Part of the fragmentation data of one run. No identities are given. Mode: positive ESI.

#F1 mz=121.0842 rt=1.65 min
# s (above 25% of base peak)
104.0573	121.0843
# m (5-25%)
93.0699	105.0557	118.9257

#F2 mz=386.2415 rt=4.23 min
# s (above 25% of base peak)
87.0441
# m (5-25%)
75.9090	89.0598	348.7487

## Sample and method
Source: Homo sapiens
Acquired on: Q Exactive
Sample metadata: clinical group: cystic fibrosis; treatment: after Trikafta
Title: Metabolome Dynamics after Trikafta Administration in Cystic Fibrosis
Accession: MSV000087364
